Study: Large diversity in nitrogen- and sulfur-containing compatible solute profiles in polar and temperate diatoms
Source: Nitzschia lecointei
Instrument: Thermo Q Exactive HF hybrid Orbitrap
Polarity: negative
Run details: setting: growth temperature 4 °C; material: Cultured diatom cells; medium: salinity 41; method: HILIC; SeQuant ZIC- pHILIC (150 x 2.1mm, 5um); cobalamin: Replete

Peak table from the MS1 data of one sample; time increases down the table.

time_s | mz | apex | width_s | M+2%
610 | 90.009 | 3.7e5 | 12 | -
610 | 117.018 | 1.9e5 | 29 | -
610 | 93.008 | 1.8e5 | 18 | -
610 | 210.078 | 1.6e5 | 13 | -
610 | 251.071 | 1.4e5 | 11 | -
610 | 173.046 | 1.3e5 | 15 | -
611 | 60.869 | 6.7e5 | 11 | -
611 | 159.067 | 2.8e5 | 11 | -
611 | 164.038 | 1.9e5 | 10 | -
611 | 169.098 | 1.3e5 | 5 | -
611 | 164.035 | 1.0e5 | 11 | -
612 | 105.045 | 5.6e5 | 16 | -
612 | 171.067 | 5.1e5 | 12 | -
612 | 134.035 | 4.4e5 | 19 | -
612 | 163.062 | 3.8e5 | 21 | -
612 | 186.078 | 3.4e5 | 20 | -
612 | 144.056 | 2.7e5 | 5 | -
612 | 237.125 | 2.2e5 | 98 | -
612 | 189.078 | 1.9e5 | 23 | -
612 | 187.062 | 1.7e5 | 26 | -
612 | 121.040 | 1.6e5 | 19 | -
612 | 225.090 | 1.5e5 | 16 | -
612 | 119.024 | 1.4e5 | 11 | -
612 | 96.056 | 1.1e5 | 18 | -
613 | 167.057 | 4.3e5 | 10 | -
613 | 72.008 | 1.4e5 | 21 | -
613 | 206.163 | 1.1e5 | 18 | -
613 | 329.074 | 1.1e5 | 5 | -
613 | 65.013 | 4.9e5 | 14 | -
613 | 195.033 | 2.8e5 | 8 | -
613 | 111.055 | 2.3e5 | 19 | -
613 | 597.154 | 1.9e5 | 13 | -
613 | 102.055 | 1.7e5 | 32 | -
613 | 99.019 | 1.6e5 | 17 | -
613 | 74.024 | 1.6e5 | 31 | -
613 | 171.138 | 1.4e5 | 17 | -
613 | 97.040 | 1.3e5 | 10 | -
613 | 108.019 | 1.3e5 | 11 | -
613 | 149.046 | 1.2e5 | 15 | -
614 | 60.979 | 2.9e5 | 22 | -
614 | 144.981 | 2.5e5 | 13 | -
614 | 463.114 | 2.1e5 | 11 | -
614 | 198.992 | 1.9e5 | 9 | -
614 | 253.003 | 1.6e5 | 17 | -
614 | 134.864 | 1.0e5 | 9 | -
615 | 283.265 | 4.1e5 | 192 | -
615 | 173.082 | 2.2e5 | 21 | -
616 | 124.051 | 1.9e5 | 33 | -
616 | 177.078 | 1.6e5 | 28 | -
616 | 284.268 | 1.4e5 | 15 | -
617 | 171.006 | 2.3e5 | 14 | -
618 | 210.059 | 2.0e5 | 51 | -
618 | 88.003 | 1.3e5 | 55 | -
618 | 100.039 | 1.1e5 | 17 | -
619 | 78.958 | 1.9e5 | 12 | -
619 | 242.901 | 8.8e4 | 6 | -
620 | 88.987 | 1.9e5 | 60 | -
620 | 179.056 | 1.9e5 | 18 | -
620 | 143.107 | 1.5e5 | 26 | -
620 | 191.056 | 1.0e5 | 5 | -
621 | 60.869 | 5.9e5 | 6 | -
621 | 152.995 | 4.0e5 | 13 | -
621 | 227.538 | 1.9e5 | 38 | -
621 | 115.039 | 1.9e5 | 104 | -
621 | 249.970 | 1.7e5 | 83 | -
621 | 267.026 | 1.2e5 | 11 | -
622 | 123.901 | 3.8e5 | 53 | -
622 | 125.899 | 1.8e5 | 23 | -
622 | 92.049 | 1.8e5 | 27 | -
623 | 61.004 | 3.8e5 | 9 | -
623 | 101.023 | 3.4e5 | 37 | -
624 | 165.019 | 6.7e5 | 26 | -
624 | 214.080 | 1.9e5 | 42 | -
624 | 339.046 | 1.3e5 | 4 | -
625 | 114.935 | 2.8e5 | 34 | -
626 | 325.114 | 5.4e5 | 6 | -
626 | 499.145 | 1.5e5 | 4 | -
626 | 141.001 | 1.2e5 | 17 | -
626 | 113.023 | 9.0e4 | 12 | -
627 | 60.870 | 4.9e5 | 4 | -
627 | 255.098 | 2.4e5 | 15 | -
627 | 389.131 | 1.3e5 | 6 | -
627 | 206.163 | 8.2e4 | 9 | -
628 | 347.097 | 1.0e5 | 4 | -
629 | 316.089 | 2.1e5 | 8 | -
629 | 134.894 | 1.4e5 | 33 | -
630 | 275.075 | 3.5e5 | 11 | -
630 | 507.194 | 3.5e5 | 8 | -
630 | 274.124 | 1.6e5 | 14 | -
630 | 429.162 | 1.5e5 | 10 | -
630 | 80.011 | 1.0e5 | 6 | -
630 | 291.040 | 1.0e5 | 8 | -
630 | 78.918 | 9.8e4 | 8 | -
631 | 92.024 | 6.4e5 | 4 | -
631 | 82.040 | 4.7e5 | 7 | -
631 | 82.029 | 4.1e5 | 14 | -
631 | 61.027 | 3.4e5 | 36 | -
631 | 114.935 | 2.6e5 | 14 | -
631 | 110.035 | 2.6e5 | 20 | -
631 | 149.046 | 1.6e5 | 11 | -
631 | 97.040 | 1.5e5 | 16 | -
631 | 232.094 | 9.8e4 | 8 | -
632 | 60.869 | 7.0e5 | 13 | -
632 | 61.115 | 6.4e5 | 12 | -
632 | 378.108 | 2.8e5 | 9 | -
632 | 124.051 | 2.7e5 | 10 | -
632 | 451.144 | 1.7e5 | 8 | -
632 | 198.078 | 1.7e5 | 9 | -
632 | 126.002 | 1.3e5 | 12 | -
633 | 164.035 | 1.7e5 | 68 | -
633 | 348.870 | 1.1e5 | 4 | -
634 | 95.024 | 2.8e5 | 12 | -
634 | 202.073 | 1.4e5 | 16 | -
635 | 72.992 | 1.1e5 | 7 | -
636 | 61.036 | 2.4e5 | 9 | -
636 | 60.947 | 2.4e5 | 4 | -
636 | 410.204 | 2.1e5 | 12 | -
636 | 213.008 | 1.4e5 | 18 | -
636 | 61.005 | 2.9e5 | 14 | -
636 | 373.112 | 2.7e5 | 12 | -
636 | 372.152 | 2.6e5 | 6 | -
636 | 193.014 | 1.7e5 | 12 | -
636 | 131.070 | 1.5e5 | 8 | -
636 | 129.091 | 9.2e4 | 6 | -
637 | 197.043 | 6.8e5 | 16 | -
637 | 382.133 | 1.6e5 | 7 | -
638 | 61.003 | 2.3e5 | 13 | -
638 | 79.956 | 1.8e5 | 8 | -
639 | 105.045 | 6.3e5 | 7 | -
639 | 171.067 | 4.9e5 | 5 | -
639 | 133.051 | 3.5e5 | 6 | -
639 | 74.024 | 3.0e5 | 15 | -
639 | 166.043 | 1.9e5 | 16 | -
639 | 84.008 | 1.7e5 | 90 | -
639 | 190.073 | 1.5e5 | 7 | -
639 | 72.008 | 1.3e5 | 26 | -
639 | 184.062 | 1.2e5 | 11 | -
639 | 395.094 | 1.2e5 | 7 | -
640 | 255.233 | 4.5e5 | 232 | -
640 | 148.051 | 3.9e5 | 8 | -
640 | 163.062 | 3.4e5 | 11 | -
640 | 81.045 | 3.2e5 | 18 | -
640 | 159.067 | 3.2e5 | 5 | -
640 | 122.035 | 2.7e5 | 5 | -
640 | 147.067 | 2.3e5 | 12 | -
640 | 121.040 | 1.7e5 | 14 | -
640 | 114.019 | 1.4e5 | 37 | -
640 | 130.027 | 1.1e5 | 6 | -
642 | 61.115 | 7.1e5 | 12 | -
642 | 60.869 | 5.5e5 | 6 | -
642 | 65.013 | 4.7e5 | 6 | -
642 | 136.051 | 4.5e5 | 14 | -
642 | 68.013 | 3.8e5 | 21 | -
642 | 111.055 | 2.8e5 | 8 | -
642 | 73.028 | 1.9e5 | 18 | -
642 | 125.035 | 1.4e5 | 9 | -
642 | 141.001 | 1.1e5 | 26 | -
642 | 100.039 | 1.1e5 | 10 | -
643 | 129.055 | 1.2e5 | 17 | -
644 | 114.935 | 2.4e5 | 20 | -
644 | 253.001 | 1.3e5 | 7 | -
644 | 191.038 | 1.1e5 | 13 | -
645 | 155.946 | 2.5e5 | 25 | -
645 | 77.968 | 1.8e5 | 33 | -
645 | 292.017 | 1.7e5 | 14 | -
645 | 91.021 | 1.6e5 | 94 | -
645 | 138.019 | 1.0e5 | 15 | -
646 | 166.054 | 5.2e5 | 82 | -
646 | 302.147 | 4.6e5 | 14 | -
647 | 96.976 | 5.4e5 | 55 | -
647 | 337.907 | 4.0e5 | 146 | -
647 | 96.984 | 1.7e5 | 39 | -
647 | 80.916 | 1.5e5 | 16 | -
647 | 143.034 | 1.0e5 | 17 | -
648 | 174.954 | 3.8e5 | 17 | -
648 | 113.023 | 2.2e5 | 28 | -
648 | 256.142 | 1.2e5 | 8 | -
648 | 78.918 | 1.2e5 | 14 | -
649 | 264.066 | 2.6e5 | 17 | -
649 | 339.905 | 2.3e5 | 63 | -
649 | 284.268 | 1.1e5 | 24 | -
650 | 208.934 | 6.1e5 | 29 | -
650 | 217.030 | 2.8e5 | 19 | -
650 | 310.903 | 1.4e5 | 15 | -
650 | 103.998 | 1.2e5 | 44 | -
651 | 120.056 | 6.6e5 | 5 | -
651 | 130.040 | 6.1e5 | 5 | -
651 | 215.033 | 5.3e5 | 25 | -
651 | 157.051 | 4.9e5 | 9 | -
651 | 173.957 | 4.3e5 | 40 | -
651 | 134.035 | 3.6e5 | 7 | -
651 | 136.051 | 3.1e5 | 6 | -
651 | 122.035 | 2.9e5 | 4 | -
651 | 189.077 | 2.4e5 | 23 | -
651 | 198.078 | 2.2e5 | 14 | -
651 | 146.072 | 1.8e5 | 22 | -
651 | 292.892 | 1.5e5 | 5 | -
651 | 64.000 | 1.4e5 | 6 | -
652 | 304.145 | 6.9e5 | 12 | -
652 | 232.925 | 4.9e5 | 18 | -
